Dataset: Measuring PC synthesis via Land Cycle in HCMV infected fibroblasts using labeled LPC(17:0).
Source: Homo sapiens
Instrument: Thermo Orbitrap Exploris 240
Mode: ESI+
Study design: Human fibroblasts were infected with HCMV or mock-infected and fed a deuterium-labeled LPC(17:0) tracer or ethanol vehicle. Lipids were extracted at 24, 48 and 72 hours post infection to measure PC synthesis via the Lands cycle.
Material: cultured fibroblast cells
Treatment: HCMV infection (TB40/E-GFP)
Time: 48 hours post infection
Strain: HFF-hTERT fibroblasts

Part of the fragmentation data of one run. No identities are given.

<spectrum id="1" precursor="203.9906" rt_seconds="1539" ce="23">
<m_z>72.891 167.888 197.887 203.991</m_z>
<ab>11 11 11 100</ab>
</spectrum>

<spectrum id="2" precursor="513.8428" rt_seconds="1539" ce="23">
<m_z>59.936 66.083 179.151 442.652</m_z>
<ab>95 83 100 82</ab>
</spectrum>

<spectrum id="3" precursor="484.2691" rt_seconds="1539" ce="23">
<m_z>88.978 202.089 357.890</m_z>
<ab>45 100 48</ab>
</spectrum>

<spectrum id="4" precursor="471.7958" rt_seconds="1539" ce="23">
<m_z>108.915 137.141 191.868 270.270 271.042 281.092 435.437</m_z>
<ab>79 85 87 100 76 75 72</ab>
</spectrum>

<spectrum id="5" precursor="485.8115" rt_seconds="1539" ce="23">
<m_z>67.997 212.250 251.960 285.254 309.193 375.351</m_z>
<ab>83 100 93 85 86 84</ab>
</spectrum>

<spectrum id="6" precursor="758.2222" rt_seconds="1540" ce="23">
<m_z>107.967 111.916 149.045 167.056 197.123 204.202 221.084 225.044 228.934 239.095 281.051 299.062 341.018 352.753 355.070 359.028 415.036 429.089 430.088 503.107 688.220 758.221</m_z>
<ab>5 6 12 10 5 5 10 11 6 19 39 100 9 7 45 36 42 71 5 58 7 11</ab>
</spectrum>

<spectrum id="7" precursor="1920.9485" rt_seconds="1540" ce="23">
<m_z>196.132 202.089 394.271 534.746 602.059 945.964 1437.777 1589.402</m_z>
<ab>54 100 53 53 60 52 55 56</ab>
</spectrum>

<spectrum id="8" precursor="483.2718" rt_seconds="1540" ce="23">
<m_z>92.944 94.875 224.189 456.353 483.272</m_z>
<ab>13 13 12 13 100</ab>
</spectrum>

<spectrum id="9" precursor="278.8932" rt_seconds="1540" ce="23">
<m_z>67.998 135.890 175.055 213.034 259.016</m_z>
<ab>100 97 91 98 94</ab>
</spectrum>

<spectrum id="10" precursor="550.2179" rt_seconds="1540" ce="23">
<m_z>80.701 87.479 135.565 306.888 353.699 380.901</m_z>
<ab>87 83 86 87 84 100</ab>
</spectrum>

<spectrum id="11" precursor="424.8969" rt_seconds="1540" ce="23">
<m_z>69.925 127.904</m_z>
<ab>98 100</ab>
</spectrum>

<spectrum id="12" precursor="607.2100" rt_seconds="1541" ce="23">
<m_z>102.012 105.916 117.952 162.055 197.187 548.365</m_z>
<ab>89 89 84 97 100 91</ab>
</spectrum>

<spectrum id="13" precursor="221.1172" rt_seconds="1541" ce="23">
<m_z>90.977 93.903 104.125 158.962 183.058 221.117</m_z>
<ab>16 5 5 5 5 100</ab>
</spectrum>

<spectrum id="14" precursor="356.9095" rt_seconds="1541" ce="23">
<m_z>69.050 102.122 132.960 196.953 269.312 302.042</m_z>
<ab>76 100 88 78 85 91</ab>
</spectrum>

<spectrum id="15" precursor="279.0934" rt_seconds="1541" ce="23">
<m_z>128.872 143.191 150.950 219.204 279.093</m_z>
<ab>36 39 42 36 100</ab>
</spectrum>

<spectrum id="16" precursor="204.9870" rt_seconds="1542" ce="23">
<m_z>48.912 88.978 110.078 204.987</m_z>
<ab>13 14 11 100</ab>
</spectrum>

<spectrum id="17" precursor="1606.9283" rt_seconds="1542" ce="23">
<m_z>178.594 202.089 204.465 230.193 235.842 243.608 259.783 262.691 280.510 357.819 443.809 463.607 582.322</m_z>
<ab>58 100 61 56 61 53 71 61 55 56 54 53 65</ab>
</spectrum>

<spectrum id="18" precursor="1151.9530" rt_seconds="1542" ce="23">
<m_z>144.028 189.190 376.828 489.275 548.642</m_z>
<ab>79 94 100 94 95</ab>
</spectrum>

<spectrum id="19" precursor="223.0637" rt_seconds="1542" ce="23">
<m_z>67.904 95.020 189.944 200.872 211.209 223.064</m_z>
<ab>12 12 16 13 12 100</ab>
</spectrum>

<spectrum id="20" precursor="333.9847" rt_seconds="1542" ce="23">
<m_z>60.227 60.752 85.551 86.151 123.104 140.491 202.066 261.695</m_z>
<ab>60 66 60 54 71 74 100 67</ab>
</spectrum>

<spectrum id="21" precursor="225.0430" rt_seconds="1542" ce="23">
<m_z>130.983 202.089 225.043</m_z>
<ab>35 60 100</ab>
</spectrum>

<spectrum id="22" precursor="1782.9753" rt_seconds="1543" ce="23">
<m_z>202.060 202.089 216.154 278.005 281.066 309.103 368.433 555.700 636.557 691.858 1702.085</m_z>
<ab>62 100 53 54 58 68 57 57 59 68 61</ab>
</spectrum>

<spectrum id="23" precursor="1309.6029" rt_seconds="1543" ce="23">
<m_z>183.850 192.975 455.874 826.724</m_z>
<ab>98 96 96 100</ab>
</spectrum>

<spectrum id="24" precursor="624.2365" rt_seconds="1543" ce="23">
<m_z>202.066 205.756 245.158 252.838 390.369</m_z>
<ab>100 53 53 61 52</ab>
</spectrum>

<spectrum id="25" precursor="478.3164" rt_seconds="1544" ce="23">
<m_z>60.057 68.962 110.931 177.178 257.907 427.737</m_z>
<ab>75 86 88 100 74 85</ab>
</spectrum>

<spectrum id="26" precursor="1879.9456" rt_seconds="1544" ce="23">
<m_z>171.254 176.803 198.656 202.066 306.537 623.638 640.555 674.467 777.089 785.239</m_z>
<ab>53 52 51 100 55 56 49 65 54 56</ab>
</spectrum>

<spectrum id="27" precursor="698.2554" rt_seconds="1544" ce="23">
<m_z>84.056 116.057 145.863 202.066 239.095 240.115 295.103 369.123 370.231 575.808 581.540 695.614</m_z>
<ab>38 37 39 61 100 34 93 63 49 39 40 40</ab>
</spectrum>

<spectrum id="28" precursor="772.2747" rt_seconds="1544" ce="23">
<m_z>114.097 140.955 244.904 370.980 491.446</m_z>
<ab>97 85 93 100 90</ab>
</spectrum>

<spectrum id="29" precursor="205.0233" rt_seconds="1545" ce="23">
<m_z>48.023 88.978 95.112 126.064 136.165 205.023</m_z>
<ab>10 11 11 9 9 100</ab>
</spectrum>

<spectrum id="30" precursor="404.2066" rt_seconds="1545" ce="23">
<m_z>56.016 65.943 132.930 153.117 202.066 243.089</m_z>
<ab>46 51 47 48 100 58</ab>
</spectrum>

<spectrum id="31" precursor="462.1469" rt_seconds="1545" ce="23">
<m_z>114.141 181.104 183.936 239.302 319.057</m_z>
<ab>99 81 89 100 97</ab>
</spectrum>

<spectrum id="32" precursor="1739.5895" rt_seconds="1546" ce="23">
<m_z>154.064 166.334 184.315 257.233 291.917 398.888 427.549 481.050 727.356 994.267 1711.214</m_z>
<ab>81 78 82 77 76 90 75 71 92 81 100</ab>
</spectrum>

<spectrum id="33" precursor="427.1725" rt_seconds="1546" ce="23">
<m_z>175.880 202.066 274.888 275.826 299.173 305.243 331.655 344.739 357.752 394.169 427.173</m_z>
<ab>20 34 20 18 16 16 18 17 15 19 100</ab>
</spectrum>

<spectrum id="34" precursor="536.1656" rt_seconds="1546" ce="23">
<m_z>95.045 98.071 281.050 299.062 415.037</m_z>
<ab>24 27 44 100 45</ab>
</spectrum>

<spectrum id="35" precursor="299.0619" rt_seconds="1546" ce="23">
<m_z>94.953 102.030 104.868 193.833 202.066 225.128 299.062</m_z>
<ab>53 54 52 54 100 77 76</ab>
</spectrum>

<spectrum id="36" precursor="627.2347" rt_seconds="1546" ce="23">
<m_z>84.002 129.108 154.058 157.138 190.874 329.304 377.994 407.985</m_z>
<ab>82 75 86 78 79 78 100 86</ab>
</spectrum>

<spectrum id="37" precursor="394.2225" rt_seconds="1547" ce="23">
<m_z>58.154 105.425 111.389 120.638 186.018</m_z>
<ab>80 100 81 73 81</ab>
</spectrum>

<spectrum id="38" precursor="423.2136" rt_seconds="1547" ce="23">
<m_z>141.184 232.946 338.898 423.214</m_z>
<ab>7 8 9 100</ab>
</spectrum>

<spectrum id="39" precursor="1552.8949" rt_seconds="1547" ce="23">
<m_z>217.652 244.065 290.776 304.729 312.245 327.119 432.875 1011.466 1394.111</m_z>
<ab>79 82 71 71 69 79 70 100 93</ab>
</spectrum>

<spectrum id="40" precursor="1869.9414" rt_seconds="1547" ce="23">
<m_z>176.438 177.230 182.852 240.083 413.240 428.257 466.640 607.088 615.359 708.792 791.062 946.223</m_z>
<ab>76 73 71 74 100 72 75 66 79 80 77 75</ab>
</spectrum>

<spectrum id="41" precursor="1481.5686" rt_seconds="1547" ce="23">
<m_z>202.089 209.906 513.210 974.686 1318.799</m_z>
<ab>100 75 61 68 67</ab>
</spectrum>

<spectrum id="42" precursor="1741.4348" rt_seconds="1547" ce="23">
<m_z>189.856 307.883 346.075 365.492 378.213 744.882 830.333 1051.303</m_z>
<ab>97 93 100 84 95 91 90 92</ab>
</spectrum>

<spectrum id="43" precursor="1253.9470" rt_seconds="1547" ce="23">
<m_z>183.505 202.066 202.089 203.010</m_z>
<ab>48 75 100 51</ab>
</spectrum>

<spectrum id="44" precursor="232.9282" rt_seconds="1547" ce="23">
<m_z>68.970 205.036 232.929</m_z>
<ab>96 100 93</ab>
</spectrum>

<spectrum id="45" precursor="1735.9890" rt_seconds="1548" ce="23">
<m_z>155.859 157.785 191.256 234.331 253.763 307.423 655.824 779.530 864.323 1245.116</m_z>
<ab>78 79 82 86 86 81 91 89 95 100</ab>
</spectrum>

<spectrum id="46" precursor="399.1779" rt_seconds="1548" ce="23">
<m_z>59.986 264.862 334.111 399.178</m_z>
<ab>3 2 3 100</ab>
</spectrum>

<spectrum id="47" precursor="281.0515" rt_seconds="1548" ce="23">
<m_z>54.454 55.069 57.103 77.398 79.255 87.453 90.207 124.543 126.618 146.444 168.475 281.052</m_z>
<ab>31 30 33 30 29 33 33 33 32 37 34 100</ab>
</spectrum>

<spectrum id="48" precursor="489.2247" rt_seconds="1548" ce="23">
<m_z>55.991 68.897 112.075 117.918 120.097 131.087 154.167 173.842 192.974 443.378 489.225</m_z>
<ab>7 7 7 6 7 7 7 7 7 7 100</ab>
</spectrum>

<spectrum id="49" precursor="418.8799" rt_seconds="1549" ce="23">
<m_z>52.417 55.650 59.289 71.542 78.087 93.632 129.682 153.907 233.728 282.904</m_z>
<ab>47 51 47 48 48 55 63 53 57 100</ab>
</spectrum>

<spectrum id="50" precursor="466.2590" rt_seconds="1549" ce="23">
<m_z>60.926 106.135 262.074 336.278 451.240</m_z>
<ab>94 79 80 89 100</ab>
</spectrum>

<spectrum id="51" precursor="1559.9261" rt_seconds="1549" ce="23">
<m_z>162.074 227.002 234.145 502.324 1516.106</m_z>
<ab>65 69 100 77 76</ab>
</spectrum>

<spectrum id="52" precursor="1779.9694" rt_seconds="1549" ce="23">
<m_z>187.812 225.042 385.879 414.866 445.481 447.230 578.135 646.529 1223.634 1237.170 1251.267</m_z>
<ab>76 91 75 79 81 86 78 89 82 100 96</ab>
</spectrum>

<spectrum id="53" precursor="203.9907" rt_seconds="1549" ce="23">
<m_z>64.976 80.124 85.817 86.420 199.750 203.991</m_z>
<ab>15 12 14 12 15 100</ab>
</spectrum>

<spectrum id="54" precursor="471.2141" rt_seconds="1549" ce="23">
<m_z>92.980 161.105 202.066 202.088 471.214</m_z>
<ab>21 21 35 22 100</ab>
</spectrum>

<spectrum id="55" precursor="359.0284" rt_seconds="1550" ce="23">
<m_z>109.025 157.998 272.226 328.045</m_z>
<ab>86 84 100 82</ab>
</spectrum>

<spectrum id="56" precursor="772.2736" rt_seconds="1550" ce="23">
<m_z>107.967 139.924 147.129 202.089 259.306 359.410</m_z>
<ab>85 55 59 100 67 52</ab>
</spectrum>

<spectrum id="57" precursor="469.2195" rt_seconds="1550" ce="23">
<m_z>78.891 105.026 202.089 203.253 262.122 387.326 469.222</m_z>
<ab>27 24 48 27 22 27 100</ab>
</spectrum>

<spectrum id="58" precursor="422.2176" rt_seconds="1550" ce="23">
<m_z>53.031 53.998 159.847 167.008 287.202 403.110</m_z>
<ab>88 84 83 84 100 88</ab>
</spectrum>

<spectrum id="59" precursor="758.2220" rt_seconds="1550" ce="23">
<m_z>149.045 167.056 173.071 177.803 221.085 225.043 232.893 239.095 281.051 283.031 295.103 299.062 341.016 355.070 359.027 415.037 429.089 503.107 504.109 526.399 549.454 758.223</m_z>
<ab>9 9 5 5 18 14 4 20 24 5 7 100 9 41 27 42 68 40 5 4 4 9</ab>
</spectrum>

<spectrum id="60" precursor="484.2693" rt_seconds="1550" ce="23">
<m_z>85.073 91.899 125.995 202.125 433.098 445.817 480.435 482.409 484.276</m_z>
<ab>50 46 49 54 51 54 50 51 100</ab>
</spectrum>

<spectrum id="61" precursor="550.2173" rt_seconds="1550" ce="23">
<m_z>88.936 89.068 150.952 202.060 397.247 521.920</m_z>
<ab>81 81 84 100 87 99</ab>
</spectrum>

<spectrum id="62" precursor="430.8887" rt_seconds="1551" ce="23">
<m_z>135.018 196.139 213.139 228.940 230.079 267.204 301.899 317.253 331.808 361.028</m_z>
<ab>42 35 43 43 35 38 37 38 38 100</ab>
</spectrum>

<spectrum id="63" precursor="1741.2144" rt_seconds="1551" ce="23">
<m_z>153.660 167.744 180.592 202.089 283.163 337.393 398.963 439.856</m_z>
<ab>63 64 76 100 83 70 68 67</ab>
</spectrum>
